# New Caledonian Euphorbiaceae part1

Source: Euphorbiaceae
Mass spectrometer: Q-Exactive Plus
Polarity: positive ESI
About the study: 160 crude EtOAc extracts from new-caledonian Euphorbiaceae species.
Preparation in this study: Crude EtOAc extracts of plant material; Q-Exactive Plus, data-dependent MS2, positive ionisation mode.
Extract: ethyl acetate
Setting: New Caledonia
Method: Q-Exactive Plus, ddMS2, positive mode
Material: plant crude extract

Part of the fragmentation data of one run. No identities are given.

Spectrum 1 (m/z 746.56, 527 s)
ProductMz,int
89.0603,19
365.2688,13
477.3546,49
478.3620,17
533.3848,15
689.5338,95
690.5378,84
691.5430,11
746.5635,999

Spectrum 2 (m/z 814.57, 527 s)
ProductMz,int
435.2564,25
447.2179,47
448.2193,24
461.2339,86
462.2377,58
507.2788,84
508.2808,43
534.2637,241
535.2710,999
536.2744,533
537.2789,50

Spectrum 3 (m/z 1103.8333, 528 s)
ProductMz,int
81.0691,38
95.0845,46
109.1000,22
113.0947,23
365.2660,269
366.2694,30
381.2607,287
382.2636,23
405.2969,37
421.2922,38
631.4524,25
745.5583,419
746.5621,98
761.5531,999
762.5560,232
1103.8303,350

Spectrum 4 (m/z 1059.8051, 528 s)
ProductMz,int
81.0689,70
95.0843,71
109.0997,31
113.0945,23
337.2346,247
338.2357,21
347.2534,21
365.2659,452
366.2692,40
377.2650,22
393.2590,24
405.2969,37
421.2916,33
587.4322,30
661.5018,47
689.5327,32
717.5270,999
718.5306,233
745.5582,482
746.5609,125
929.7073,23
1059.8043,474

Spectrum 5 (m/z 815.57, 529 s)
ProductMz,int
435.2540,22
436.2573,24
447.2156,29
448.2198,48
461.2325,46
462.2369,97
463.2401,41
507.2822,47
508.2798,93
509.2827,27
534.2623,119
535.2684,713
536.2728,999
537.2760,325
538.2788,27

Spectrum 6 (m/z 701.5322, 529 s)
ProductMz,int
67.0549,52
69.0706,52
81.0706,83
83.0862,47
89.0606,25
95.0861,84
109.1017,45
337.2740,126
365.2668,999
366.2720,128
421.2926,478
422.2989,75
701.5347,649

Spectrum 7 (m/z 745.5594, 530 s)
ProductMz,int
477.3535,33
533.3831,19
689.5321,105
690.5363,24
745.5583,999

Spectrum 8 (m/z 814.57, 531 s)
ProductMz,int
435.2537,26
447.2176,40
448.2189,24
461.2330,82
462.2377,65
507.2771,83
508.2796,44
534.2625,256
535.2698,999
536.2733,481
537.2779,59

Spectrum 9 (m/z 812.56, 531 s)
ProductMz,int
447.2173,78
461.2332,157
462.2392,46
507.2755,84
533.2545,28
534.2626,359
535.2702,999

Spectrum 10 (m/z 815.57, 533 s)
ProductMz,int
435.2518,24
436.2576,24
447.2179,34
448.2204,47
461.2336,46
462.2372,95
463.2404,46
507.2833,42
508.2800,92
509.2833,27
534.2632,128
535.2691,709
536.2736,999
537.2768,311
538.2796,23

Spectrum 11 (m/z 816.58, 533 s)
ProductMz,int
435.2527,26
436.2578,29
448.2207,45
449.2230,38
461.2338,26
462.2365,84
463.2393,79
464.2390,22
508.2837,66
509.2827,77
534.2620,60
535.2679,425
536.2725,999
537.2762,884
538.2792,178

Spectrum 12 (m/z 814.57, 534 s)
ProductMz,int
435.2527,30
447.2173,51
448.2203,27
461.2338,80
462.2384,66
507.2786,80
508.2807,39
534.2635,235
535.2707,999
536.2741,503
537.2773,56

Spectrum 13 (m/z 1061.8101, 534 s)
ProductMz,int
81.0692,101
95.0846,117
109.1001,48
113.0949,39
121.0998,34
337.2353,227
338.2387,133
365.2668,372
366.2702,214
367.2721,34
377.2662,34
405.2991,56
406.3004,34
588.4362,39
717.5287,418
718.5318,999
719.5350,449
720.5398,35
745.5594,190
746.5635,519
747.5661,210
1061.8138,296

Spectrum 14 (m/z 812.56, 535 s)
ProductMz,int
447.2166,79
461.2327,163
462.2382,48
507.2751,82
533.2543,34
534.2623,368
535.2699,999

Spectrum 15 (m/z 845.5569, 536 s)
ProductMz,int
69.0704,38
430.1748,34
432.1926,42
433.2421,60
447.2171,272
448.2210,54
461.2334,573
462.2394,300
466.2358,36
490.2708,32
519.2351,44
523.2340,46
524.2434,60
533.2548,281
534.2625,999
535.2666,220
539.2649,206
540.2667,40
549.2461,52
566.2457,39
567.2575,110
812.5547,35

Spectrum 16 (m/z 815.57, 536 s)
ProductMz,int
435.2536,26
436.2574,25
447.2180,31
448.2200,45
461.2335,50
462.2368,80
463.2398,38
507.2826,47
508.2806,87
509.2846,22
534.2630,119
535.2692,664
536.2737,999
537.2769,327
538.2797,28

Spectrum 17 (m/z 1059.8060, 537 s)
ProductMz,int
81.0692,62
95.0846,71
109.1000,33
113.0948,21
337.2348,218
365.2662,359
366.2689,37
377.2657,33
405.2969,53
587.4282,42
615.4609,21
661.5022,22
717.5276,999
718.5313,233
745.5588,539
746.5624,118
929.7042,25
1059.8052,445

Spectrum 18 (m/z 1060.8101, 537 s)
ProductMz,int
81.0692,175
93.0689,58
95.0846,177
99.0795,43
107.0844,47
109.1001,93
113.0950,53
121.1013,48
135.1169,47
337.2348,332
338.2379,73
365.2664,481
366.2701,129
377.2667,46
405.2968,69
717.5276,999
718.5309,684
719.5349,100
745.5589,505
746.5622,413
747.5624,62
1060.8081,444

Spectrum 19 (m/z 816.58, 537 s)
ProductMz,int
435.2546,21
436.2579,24
448.2201,51
449.2242,35
461.2328,35
462.2368,78
463.2407,79
464.2412,29
507.2754,22
508.2821,80
509.2831,86
534.2629,65
535.2682,412
536.2729,999
537.2766,885
538.2795,196

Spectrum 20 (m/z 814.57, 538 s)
ProductMz,int
435.2538,28
447.2160,47
448.2216,26
461.2331,85
462.2379,60
507.2775,79
508.2781,38
534.2629,271
535.2700,999
536.2737,476
537.2769,59

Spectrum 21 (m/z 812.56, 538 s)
ProductMz,int
447.2174,89
461.2333,182
462.2388,56
507.2758,88
519.2388,21
533.2550,37
534.2628,382
535.2704,999

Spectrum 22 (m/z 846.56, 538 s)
ProductMz,int
69.0703,46
406.2115,42
430.1756,47
434.2436,54
447.2177,292
448.2207,146
461.2333,624
462.2380,456
463.2454,98
524.2426,52
533.2556,224
534.2624,999
535.2668,458
536.2656,73
539.2657,247
540.2688,116
549.2504,56
550.2546,57
552.2349,53
567.2598,93
568.2607,70
813.5603,51

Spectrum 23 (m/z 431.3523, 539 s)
ProductMz,int
57.0705,307
69.0704,116
71.0861,256
81.0702,86
83.0859,114
85.1016,131
95.0859,96
97.1015,78
137.0594,73
151.0752,338
165.0544,153
165.0908,174
167.0701,999
177.0906,64
179.0705,84
179.1067,66
189.0907,94
193.0858,135
203.1060,79
207.1014,110
217.1229,64
403.1947,60

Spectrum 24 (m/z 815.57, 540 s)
ProductMz,int
436.2570,25
447.2169,32
448.2202,48
461.2338,52
462.2368,94
463.2407,46
507.2828,45
508.2807,87
509.2834,26
534.2631,128
535.2693,666
536.2737,999
537.2767,326
538.2805,23

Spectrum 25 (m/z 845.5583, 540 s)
ProductMz,int
69.0704,42
418.2110,44
430.1747,63
432.1901,65
433.2391,61
447.2184,295
448.2197,54
461.2339,652
462.2393,299
519.2398,58
522.2395,37
524.2391,64
533.2554,315
534.2630,999
535.2659,227
539.2656,255
540.2683,62
549.2509,77
550.2495,38
552.2347,39
566.2498,45
567.2595,107

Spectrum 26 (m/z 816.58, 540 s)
ProductMz,int
435.2540,20
436.2568,33
448.2201,43
449.2226,39
461.2336,31
462.2364,84
463.2399,86
464.2400,26
508.2829,73
509.2823,76
534.2621,59
535.2679,416
536.2723,999
537.2760,911
538.2790,165
757.5041,31

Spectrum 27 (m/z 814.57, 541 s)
ProductMz,int
435.2522,27
447.2170,50
448.2196,24
461.2331,85
462.2371,69
507.2778,87
508.2801,46
534.2625,247
535.2698,999
536.2734,517
537.2767,59

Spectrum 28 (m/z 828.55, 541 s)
ProductMz,int
69.0705,77
449.2336,121
461.2322,92
463.2049,119
476.2181,113
477.2273,713
478.2295,175
489.2284,93
490.2350,73
491.2392,40
507.2386,111
521.2495,131
522.2696,123
523.2755,51
533.2474,81
534.2576,82
535.2335,183
536.2375,65
548.2423,176
549.2491,737
550.2564,999
551.2641,378

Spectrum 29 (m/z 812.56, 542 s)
ProductMz,int
447.2177,79
461.2334,159
462.2392,44
507.2760,86
533.2550,32
534.2629,364
535.2705,999

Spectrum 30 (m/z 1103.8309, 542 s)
ProductMz,int
81.0691,37
95.0844,49
109.0999,31
121.0997,23
363.2513,24
365.2662,199
381.2611,375
382.2649,39
405.2976,29
421.2932,36
631.4556,25
745.5588,326
746.5615,62
761.5538,999
762.5565,218
1103.8317,338

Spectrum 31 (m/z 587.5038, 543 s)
ProductMz,int
55.0550,141
67.0549,685
69.0704,150
71.0860,60
79.0547,94
81.0704,999
83.0861,102
91.0548,75
93.0702,154
95.0859,912
96.0894,31
97.1017,66
105.0702,62
107.0858,98
109.1015,385
119.0857,30
121.1014,104
123.1170,176
133.1009,32
135.1172,34
137.1324,79
147.1167,31

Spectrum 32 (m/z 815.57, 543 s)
ProductMz,int
435.2529,23
436.2573,21
447.2157,28
448.2207,44
461.2337,45
462.2366,85
463.2404,39
507.2823,43
508.2799,87
509.2832,27
534.2628,115
535.2690,678
536.2734,999
537.2766,318
538.2789,27

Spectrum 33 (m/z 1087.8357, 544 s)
ProductMz,int
81.0689,50
93.0686,26
95.0844,58
107.0841,23
109.0998,28
121.0993,24
123.1152,21
347.2552,54
365.2660,578
366.2695,59
403.2813,52
421.2925,91
615.4588,29
689.5322,193
690.5340,52
744.5544,38
745.5585,999
746.5624,241
1087.8357,479

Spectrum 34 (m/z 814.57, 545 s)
ProductMz,int
435.2520,29
447.2163,50
448.2186,24
461.2332,85
462.2375,76
507.2772,90
508.2781,40
534.2626,252
535.2697,999
536.2732,499
537.2766,54

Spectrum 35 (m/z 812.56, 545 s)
ProductMz,int
447.2175,89
461.2334,176
462.2398,50
507.2757,84
519.2387,20
533.2554,45
534.2629,384
535.2707,999

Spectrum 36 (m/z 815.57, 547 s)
ProductMz,int
285.1130,28
436.2574,26
447.2171,29
448.2194,46
461.2334,47
462.2366,92
463.2387,44
507.2827,37
508.2790,88
509.2849,25
534.2629,132
535.2686,694
536.2732,999
537.2765,322
538.2784,25

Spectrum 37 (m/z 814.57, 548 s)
ProductMz,int
63.9331,22
447.2182,44
448.2222,24
461.2335,84
462.2381,65
507.2777,84
508.2785,41
534.2629,231
535.2701,999
536.2736,471
537.2778,53

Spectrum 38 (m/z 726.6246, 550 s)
ProductMz,int
57.0705,197
67.0548,509
69.0705,370
71.0861,287
81.0703,898
83.0859,370
85.1017,250
93.0702,201
95.0859,999
97.1017,382
99.0808,145
107.0858,213
109.1013,481
113.0964,265
121.1012,382
123.1173,288
135.1167,250
149.1327,148
295.2258,178
307.2638,165
339.2900,561
340.2933,158

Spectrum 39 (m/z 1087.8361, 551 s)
ProductMz,int
81.0703,40
95.0859,52
109.1014,29
365.2661,404
366.2697,43
405.2973,60
615.4588,42
745.5588,999
746.5619,256
1087.8356,220

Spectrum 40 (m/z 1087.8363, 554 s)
ProductMz,int
81.0704,39
95.0859,49
109.1014,25
365.2663,397
366.2701,40
405.2976,60
615.4596,38
745.5590,999
746.5621,251
1087.8358,265

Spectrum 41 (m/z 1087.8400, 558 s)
ProductMz,int
81.0704,39
95.0859,48
109.1014,26
365.2662,393
366.2693,36
405.2976,54
439.3040,21
615.4604,38
689.5316,57
745.5588,999
746.5621,242
1087.8358,315

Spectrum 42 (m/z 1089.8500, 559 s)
ProductMz,int
79.0532,50
81.0689,245
93.0687,78
95.0843,278
99.0791,58
107.0841,65
109.0997,132
113.0945,68
119.0838,50
121.0995,79
123.1151,63
135.1149,63
289.2528,57
307.2639,49
365.2662,370
366.2697,242
690.5366,50
745.5585,414
746.5618,999
747.5648,420
748.5682,54
1089.8429,267

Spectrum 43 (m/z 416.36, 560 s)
ProductMz,int
57.0706,74
69.0705,27
71.0861,55
83.0859,24
85.1016,28
95.0859,22
122.0728,25
135.0807,33
149.0960,42
150.0676,408
151.0754,999
152.0789,108
163.0753,56
165.0910,21
177.0910,128
178.0945,27
191.1066,322
192.1101,41
205.1223,45
416.3649,105

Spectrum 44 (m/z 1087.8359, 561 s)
ProductMz,int
81.0704,39
95.0860,51
109.1014,26
365.2663,382
366.2697,40
405.2976,55
615.4604,43
689.5321,56
745.5590,999
746.5621,242
1087.8361,328

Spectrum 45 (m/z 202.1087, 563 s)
ProductMz,int
68.0500,21
79.0297,47
93.0451,60
119.0606,26
120.0557,146
121.0640,40
134.0710,40
161.0821,999
162.0878,56
175.0979,25
179.0924,59
202.1090,132

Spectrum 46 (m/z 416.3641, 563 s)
ProductMz,int
57.0706,34
150.0676,232
151.0754,999
152.0800,103
163.0755,24
164.0833,38
177.0910,114
178.0945,20
191.1067,250
192.1100,28
205.1222,38
416.3648,83

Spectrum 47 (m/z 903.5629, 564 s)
ProductMz,int
451.2115,61
465.2281,127
466.2348,113
477.2649,62
493.2625,150
494.2666,91
503.2440,763
504.2477,186
521.2552,424
522.2601,111
523.2331,71
537.2497,797
538.2570,999
539.2605,161
547.2333,193
548.2415,85
565.2444,705
566.2484,208
581.2767,97
606.2496,57
607.2541,134
625.2667,99

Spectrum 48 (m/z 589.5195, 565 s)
ProductMz,int
55.0550,112
57.0706,55
67.0548,823
69.0705,254
71.0861,51
79.0548,79
81.0704,955
83.0860,195
91.0544,31
93.0703,122
95.0859,999
97.1015,93
107.0858,85
109.1014,427
111.1170,30
119.0856,49
121.1013,148
123.1168,189
133.1011,37
135.1168,112
137.1323,87
149.1323,59

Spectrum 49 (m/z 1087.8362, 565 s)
ProductMz,int
81.0704,39
95.0859,43
109.1014,24
365.2663,390
366.2700,44
405.2972,56
615.4591,38
689.5323,36
745.5589,999
746.5622,230
1087.8356,262

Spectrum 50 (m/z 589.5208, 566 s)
ProductMz,int
55.0549,126
57.0706,61
67.0548,772
68.0581,52
69.0705,265
71.0861,54
79.0547,82
81.0703,999
82.0737,92
83.0860,220
93.0702,129
95.0859,998
96.0892,117
97.1015,115
107.0857,97
109.1014,365
110.1049,50
121.1013,146
123.1169,172
135.1168,125
137.1325,65
149.1322,57

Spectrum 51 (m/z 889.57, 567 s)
ProductMz,int
485.2327,166
486.2390,252
503.2442,221
504.2479,323
505.2528,118
515.2437,233
516.2476,348
522.2634,119
531.2393,585
532.2425,999
533.2456,312
549.2478,193
550.2531,266
551.2566,120
559.2339,309
560.2372,519
561.2403,180
591.2603,148
592.2636,320
593.2662,117
609.2688,103
610.2745,144

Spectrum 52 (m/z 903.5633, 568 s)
ProductMz,int
451.2123,63
465.2286,127
466.2355,105
477.2685,69
492.2166,56
493.2636,140
494.2666,98
503.2443,750
504.2478,218
521.2552,404
522.2587,99
537.2500,725
538.2571,999
539.2613,195
547.2340,218
548.2391,71
565.2448,745
566.2484,201
579.2609,63
581.2767,98
607.2548,144
625.2659,77

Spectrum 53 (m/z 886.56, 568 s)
ProductMz,int
459.2166,67
475.2102,97
477.2248,43
485.2339,199
486.2043,45
501.2288,39
502.2367,44
503.2445,397
513.2292,42
515.2447,313
521.2595,117
531.2396,999
541.2235,74
547.2341,169
548.2409,107
549.2500,254
550.2581,40
559.2343,505
579.2607,40
591.2605,323
607.2560,52
609.2705,121

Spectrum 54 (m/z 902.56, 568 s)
ProductMz,int
451.2123,60
465.2288,117
466.2363,88
477.2711,78
491.2026,64
492.2177,62
493.2617,163
494.2687,62
503.2445,999
504.2486,89
521.2552,474
523.2343,53
537.2502,831
538.2578,939
547.2341,248
565.2448,871
566.2492,64
579.2615,71
581.2767,111
606.2477,75
607.2551,149
625.2662,99

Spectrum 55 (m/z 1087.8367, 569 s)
ProductMz,int
81.0703,47
95.0858,53
109.1013,28
365.2660,392
366.2696,40
405.2976,68
615.4582,39
745.5582,999
746.5615,236
1087.8351,261

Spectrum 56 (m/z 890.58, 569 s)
ProductMz,int
486.2382,249
487.2456,215
503.2445,175
504.2476,341
505.2523,285
515.2426,176
516.2471,357
517.2511,321
523.2662,130
531.2402,337
532.2429,999
533.2459,992
534.2477,225
549.2474,154
550.2517,312
551.2562,261
559.2346,163
560.2374,526
561.2403,549
592.2638,290
593.2674,313
610.2726,140

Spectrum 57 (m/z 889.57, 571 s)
ProductMz,int
476.2109,103
485.2330,176
486.2393,230
503.2441,198
504.2479,330
505.2538,93
515.2435,221
516.2476,329
522.2633,110
531.2394,561
532.2426,999
533.2460,286
549.2480,187
550.2533,268
551.2581,108
559.2341,267
560.2372,529
561.2405,150
591.2598,157
592.2635,309
593.2663,114
610.2733,136

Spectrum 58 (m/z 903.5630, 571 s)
ProductMz,int
451.2125,69
465.2285,101
466.2328,107
477.2701,67
491.2020,61
492.2059,72
493.2640,133
494.2672,86
503.2441,756
504.2479,227
521.2549,394
522.2581,107
537.2493,727
538.2565,999
539.2605,175
547.2335,240
548.2390,78
565.2441,746
566.2480,223
581.2766,94
607.2548,159
625.2657,88

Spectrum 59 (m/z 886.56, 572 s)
ProductMz,int
459.2165,71
475.2100,111
477.2251,53
485.2335,220
486.2029,53
502.2356,47
503.2441,408
513.2282,51
515.2443,320
521.2595,121
531.2391,999
541.2234,80
547.2333,164
548.2402,118
549.2495,259
550.2570,42
559.2338,533
579.2598,48
591.2599,344
607.2548,58
608.2615,40
609.2701,131

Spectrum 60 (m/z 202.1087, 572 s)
ProductMz,int
68.0500,24
79.0295,46
93.0451,51
95.0608,28
119.0606,30
120.0558,161
121.0639,45
134.0714,45
161.0821,999
162.0862,57
175.0978,25
179.0929,48
202.1086,142

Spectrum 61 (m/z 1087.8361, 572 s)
ProductMz,int
81.0691,45
95.0846,58
109.0999,29
365.2667,408
366.2708,37
405.2979,59
439.3036,21
615.4595,40
744.5499,24
745.5599,999
746.5635,262
1087.8369,297

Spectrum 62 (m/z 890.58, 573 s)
ProductMz,int
485.2334,149
486.2386,277
487.2456,225
503.2441,156
504.2481,365
505.2519,311
515.2426,193
516.2474,365
517.2516,322
531.2393,344
532.2427,999
533.2456,941
534.2493,202
549.2463,146
550.2524,284
551.2567,267
559.2341,161
560.2376,540
561.2405,509
592.2634,305
593.2670,331
611.2764,151

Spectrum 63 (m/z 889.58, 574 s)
ProductMz,int
485.2328,171
486.2387,236
503.2434,188
504.2476,309
505.2516,107
515.2435,206
516.2474,336
522.2626,115
531.2390,572
532.2421,999
533.2454,306
542.2263,96
549.2474,194
550.2526,281
551.2574,99
559.2335,284
560.2369,494
561.2397,186
591.2592,150
592.2633,320
593.2661,130
610.2734,131
